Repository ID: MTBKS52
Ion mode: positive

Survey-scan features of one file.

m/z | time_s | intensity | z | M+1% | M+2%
561.510 | 1031 | 3.9e1 | - | - | -
584.482 | 1031 | 3.2e1 | - | - | -
520.483 | 1031 | 3.1e1 | - | - | -
485.365 | 1031 | 1.7e1 | - | - | -
640.548 | 1031 | 3.5e1 | - | - | -
598.525 | 1031 | 3.1e1 | - | - | -
719.697 | 1031 | 3.0e1 | - | - | -
103.956 | 1031 | 2.5e1 | - | - | -
723.651 | 1031 | 2.1e1 | - | - | -
477.410 | 1031 | 1.8e1 | - | - | -
341.256 | 1031 | 1.7e1 | - | - | -
642.580 | 1032 | 5.5e1 | - | - | -
601.539 | 1032 | 4.7e1 | - | - | -
445.314 | 1032 | 3.8e1 | - | - | -
702.674 | 1032 | 3.8e1 | - | - | -
556.572 | 1032 | 3.6e1 | - | - | -
531.446 | 1032 | 3.6e1 | - | - | -
732.626 | 1032 | 2.9e1 | - | - | -
273.167 | 1032 | 2.7e1 | - | - | -
366.322 | 1032 | 2.1e1 | - | - | -
533.474 | 1032 | 3.6e1 | - | - | -
494.455 | 1032 | 2.8e1 | - | - | -
514.520 | 1032 | 2.7e1 | - | - | -
526.522 | 1033 | 5.5e1 | - | - | -
554.552 | 1033 | 5.2e1 | - | - | -
704.684 | 1033 | 4.7e1 | - | - | -
563.527 | 1033 | 4.4e1 | - | - | -
146.984 | 1033 | 4.2e1 | - | - | -
657.592 | 1033 | 4.2e1 | - | - | -
419.310 | 1033 | 4.1e1 | - | - | -
512.513 | 1033 | 4.1e1 | 1 | 48 | -
583.597 | 1033 | 3.7e1 | - | - | -
357.265 | 1033 | 3.7e1 | - | - | -
542.557 | 1033 | 2.8e1 | - | - | -
719.543 | 1033 | 2.4e1 | - | - | -
600.539 | 1033 | 4.7e1 | - | - | -
672.634 | 1033 | 4.5e1 | - | - | -
421.333 | 1033 | 3.6e1 | - | - | -
518.455 | 1033 | 2.2e1 | - | - | -
546.489 | 1034 | 3.8e1 | - | - | -
702.530 | 1034 | 1.9e1 | - | - | -
158.960 | 1034 | 1.0e1 | - | - | -
642.574 | 1034 | 5.3e1 | - | - | -
659.612 | 1034 | 5.1e1 | - | - | -
714.671 | 1034 | 3.9e1 | - | - | -
625.530 | 1034 | 3.6e1 | - | - | -
371.269 | 1034 | 2.7e1 | - | - | -
507.451 | 1034 | 2.5e1 | - | - | -
407.312 | 1034 | 1.7e1 | - | - | -
548.509 | 1035 | 4.8e1 | - | - | -
146.979 | 1035 | 3.5e1 | - | - | -
485.371 | 1035 | 1.7e1 | - | - | -
498.384 | 1035 | 1.3e1 | - | - | -
668.607 | 1035 | 5.0e1 | - | - | -
443.333 | 1035 | 4.1e1 | - | - | -
561.498 | 1035 | 3.9e1 | - | - | -
639.541 | 1035 | 3.3e1 | - | - | -
217.101 | 1035 | 3.3e1 | - | - | -
569.572 | 1035 | 3.0e1 | - | - | -
452.408 | 1035 | 2.5e1 | - | - | -
226.951 | 1035 | 2.3e1 | - | - | -
750.738 | 1035 | 2.1e1 | - | - | -
479.423 | 1035 | 2.0e1 | - | - | -
380.344 | 1035 | 1.6e1 | - | - | -
805.571 | 1035 | 1.3e1 | - | - | -
682.617 | 1036 | 4.9e1 | - | - | -
587.521 | 1036 | 4.7e1 | - | - | -
639.649 | 1036 | 3.8e1 | - | - | -
441.303 | 1036 | 3.7e1 | - | - | -
730.692 | 1036 | 3.0e1 | - | - | -
506.461 | 1036 | 2.9e1 | - | - | -
693.481 | 1036 | 1.6e1 | - | - | -
475.408 | 1036 | 1.6e1 | - | - | -
490.432 | 1036 | 1.6e1 | - | - | -
136.023 | 1036 | 1.4e1 | - | - | -
617.551 | 1036 | 5.5e1 | - | - | -
700.648 | 1036 | 4.2e1 | - | - | -
655.577 | 1036 | 4.2e1 | - | - | -
112.087 | 1036 | 2.7e1 | - | - | -
491.438 | 1036 | 2.4e1 | - | - | -
619.434 | 1036 | 2.2e1 | - | - | -
643.583 | 1037 | 5.3e1 | - | - | -
671.602 | 1037 | 4.5e1 | - | - | -
570.582 | 1037 | 3.7e1 | - | - | -
503.412 | 1037 | 2.2e1 | - | - | -
158.964 | 1037 | 1.7e1 | - | - | -
659.600 | 1037 | 5.3e1 | - | - | -
522.490 | 1037 | 5.1e1 | - | - | -
597.603 | 1037 | 4.4e1 | - | - | -
570.462 | 1037 | 3.8e1 | - | - | -
709.716 | 1037 | 2.2e1 | - | - | -
495.470 | 1037 | 1.7e1 | - | - | -
713.661 | 1037 | 1.7e1 | - | - | -
706.710 | 1038 | 3.4e1 | - | - | -
612.531 | 1038 | 3.1e1 | - | - | -
834.621 | 1038 | 1.5e1 | - | - | -
331.205 | 1038 | 1.4e1 | - | - | -
844.623 | 1038 | 4.2e1 | - | - | -
698.654 | 1038 | 3.9e1 | - | - | -
688.655 | 1039 | 5.1e1 | - | - | -
574.521 | 1039 | 4.7e1 | - | - | -
443.330 | 1039 | 4.4e1 | - | - | -
702.676 | 1039 | 3.8e1 | - | - | -
487.357 | 1039 | 3.5e1 | - | - | -
419.307 | 1039 | 3.4e1 | - | - | -
273.165 | 1039 | 2.3e1 | - | - | -
569.454 | 1039 | 1.4e1 | - | - | -
170.100 | 1039 | 1.3e1 | - | - | -
549.502 | 1039 | 4.3e1 | - | - | -
702.393 | 1039 | 3.2e1 | - | - | -
525.517 | 1039 | 3.1e1 | - | - | -
555.427 | 1039 | 1.2e1 | - | - | -
560.507 | 1040 | 5.0e1 | - | - | -
535.486 | 1040 | 4.9e1 | - | - | -
589.543 | 1040 | 4.5e1 | - | - | -
670.597 | 1040 | 4.4e1 | - | - | -
468.441 | 1040 | 2.1e1 | - | - | -
761.750 | 1040 | 1.8e1 | - | - | -
668.628 | 1040 | 4.8e1 | - | - | -
553.550 | 1040 | 3.7e1 | - | - | -
684.616 | 1041 | 4.6e1 | - | - | -
600.526 | 1041 | 4.4e1 | - | - | -
422.377 | 1041 | 1.9e1 | - | - | -
357.258 | 1041 | 4.5e1 | - | - | -
413.270 | 1041 | 3.3e1 | - | - | -
549.509 | 1042 | 4.3e1 | - | - | -
557.464 | 1042 | 2.7e1 | - | - | -
959.555 | 1042 | 1.6e1 | - | - | -
737.760 | 1042 | 1.5e1 | - | - | -
734.687 | 1042 | 4.2e1 | - | - | -
685.626 | 1042 | 3.6e1 | - | - | -
584.607 | 1042 | 3.3e1 | - | - | -
770.710 | 1042 | 2.1e1 | - | - | -
771.724 | 1042 | 1.1e1 | - | - | -
656.600 | 1043 | 5.5e1 | - | - | -
690.671 | 1043 | 5.4e1 | - | - | -
637.632 | 1043 | 4.9e1 | - | - | -
601.535 | 1043 | 4.9e1 | - | - | -
639.647 | 1043 | 3.5e1 | - | - | -
445.309 | 1043 | 3.3e1 | - | - | -
489.327 | 1043 | 2.3e1 | - | - | -
603.558 | 1043 | 4.9e1 | - | - | -
670.598 | 1043 | 4.2e1 | - | - | -
744.693 | 1043 | 3.6e1 | - | - | -
573.501 | 1043 | 3.5e1 | - | - | -
640.663 | 1043 | 2.4e1 | - | - | -
725.623 | 1043 | 2.2e1 | - | - | -
500.521 | 1043 | 1.4e1 | - | - | -
470.463 | 1043 | 1.0e1 | - | - | -
700.628 | 1044 | 5.5e1 | - | - | -
531.445 | 1044 | 2.6e1 | - | - | -
504.443 | 1044 | 1.9e1 | - | - | -
815.666 | 1044 | 1.7e1 | - | - | -
692.674 | 1044 | 5.4e1 | - | - | -
686.645 | 1044 | 5.1e1 | - | - | -
525.507 | 1044 | 3.4e1 | - | - | -
508.475 | 1044 | 3.2e1 | - | - | -
541.529 | 1044 | 2.2e1 | - | - | -
528.540 | 1044 | 2.1e1 | - | - | -
695.717 | 1044 | 1.8e1 | - | - | -
657.599 | 1045 | 5.1e1 | - | - | -
615.542 | 1045 | 5.1e1 | - | - | -
571.478 | 1045 | 4.3e1 | - | - | -
146.983 | 1045 | 3.8e1 | - | - | -
546.496 | 1045 | 3.7e1 | - | - | -
736.694 | 1045 | 3.2e1 | - | - | -
102.129 | 1045 | 2.9e1 | - | - | -
479.433 | 1045 | 1.5e1 | - | - | -
512.518 | 1045 | 2.9e1 | - | - | -
129.991 | 1045 | 2.1e1 | - | - | -
495.462 | 1045 | 1.7e1 | - | - | -
575.514 | 1046 | 5.1e1 | - | - | -
643.582 | 1046 | 4.8e1 | - | - | -
586.528 | 1046 | 4.3e1 | - | - | -
558.503 | 1046 | 3.5e1 | - | - | -
583.594 | 1046 | 3.3e1 | - | - | -
406.325 | 1046 | 2.2e1 | - | - | -
715.212 | 1046 | 1.0e1 | - | - | -
536.503 | 1046 | 5.4e1 | - | - | -
182.188 | 1046 | 5.3e1 | - | - | -
651.638 | 1046 | 5.1e1 | - | - | -
686.442 | 1046 | 4.4e1 | - | - | -
691.670 | 1046 | 3.2e1 | - | - | -
572.507 | 1046 | 3.0e1 | - | - | -
124.085 | 1046 | 1.1e1 | - | - | -
540.538 | 1047 | 4.8e1 | - | - | -
661.629 | 1047 | 4.6e1 | - | - | -
587.510 | 1047 | 4.6e1 | - | - | -
534.485 | 1047 | 4.4e1 | - | - | -
684.187 | 1047 | 3.9e1 | - | - | -
509.470 | 1047 | 2.8e1 | - | - | -
701.647 | 1047 | 2.3e1 | - | - | -
577.390 | 1047 | 2.1e1 | - | - | -
512.403 | 1047 | 1.7e1 | - | - | -
563.521 | 1047 | 5.5e1 | - | - | -
716.683 | 1047 | 4.3e1 | - | - | -
625.645 | 1047 | 3.3e1 | - | - | -
710.651 | 1047 | 3.2e1 | - | - | -
685.209 | 1047 | 2.6e1 | - | - | -
265.963 | 1047 | 2.4e1 | - | - | -
